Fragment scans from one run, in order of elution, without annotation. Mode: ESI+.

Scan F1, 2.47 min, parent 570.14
# 50-100%
189.018	207.029	327.086
# 15-50%
147.044	208.032	225.040	231.029	309.076	310.078	328.090
# 0-15%
79.022	85.029	148.046	190.022	232.033	249.040	273.040	291.048

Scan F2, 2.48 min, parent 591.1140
# 50-100%
373.053	391.064	511.119
# 15-50%
313.030	331.041
# 0-15%
103.882	114.091	143.031	271.022	309.076	349.054	374.053	392.066	433.087	451.099	482.584	493.111	512.122

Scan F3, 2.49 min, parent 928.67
# 50-100%
927.662	928.665

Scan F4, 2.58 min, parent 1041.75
# 50-100%
1040.745	1041.748

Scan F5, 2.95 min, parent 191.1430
# 50-100%
107.086	109.101	121.101	173.132	191.143
# 15-50%
71.050	105.070	123.080	131.085	133.101	135.080	147.117	149.132
# 0-15%
67.055	85.065	93.070	97.065	145.101

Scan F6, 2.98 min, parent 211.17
# 50-100%
109.101	135.117
# 15-50%
81.070	95.086	107.086	109.065	119.086	133.101	137.096	175.148
# 0-15%
69.070	83.050	83.086	123.081	123.117	151.112	151.148	193.159

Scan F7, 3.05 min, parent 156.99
# 50-100%
106.992	115.964	125.002
# 15-50%
74.938	78.997	97.008
# 0-15%
53.940	61.011	72.938	92.948	110.072	113.964	114.965	116.005	126.955	133.950	133.975	144.966

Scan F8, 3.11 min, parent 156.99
# 50-100%
106.992	125.002
# 15-50%
78.997	97.008	115.964
# 0-15%
53.940	61.011	72.938	74.938	92.948	110.071	113.964	116.005	126.955	133.950	133.974	144.966

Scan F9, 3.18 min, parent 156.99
# 50-100%
106.992	125.002
# 15-50%
78.997	97.008	115.964
# 0-15%
53.940	61.011	72.938	74.938	92.948	110.071	113.964	116.005	126.955	133.950	133.975

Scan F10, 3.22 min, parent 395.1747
# 50-100%
98.097	311.117
# 15-50%
182.154
# 0-15%
57.070	96.081	99.100	294.089	312.120	395.173

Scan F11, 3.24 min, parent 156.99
# 50-100%
106.992	115.964	125.003
# 15-50%
74.938	78.997	97.008
# 0-15%
53.940	61.011	72.938	92.948	110.071	113.964	116.005	126.955	133.950	133.975

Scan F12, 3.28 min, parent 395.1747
# 50-100%
98.097	311.116
# 15-50%
182.154
# 0-15%
96.081	99.100	312.120	395.174

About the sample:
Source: Euphorbiaceae
Acquired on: Q-Exactive Plus
Preparation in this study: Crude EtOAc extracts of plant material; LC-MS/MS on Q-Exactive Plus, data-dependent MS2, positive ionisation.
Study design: Crude ethyl acetate extracts of many endemic New Caledonian Euphorbiaceae plant specimens were profiled by untargeted LC-MS/MS for biodiversity and natural product discovery. Each run is a different specimen extract.
This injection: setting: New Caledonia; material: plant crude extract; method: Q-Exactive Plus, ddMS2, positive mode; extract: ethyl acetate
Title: New Caledonian Euphorbiaceae part2
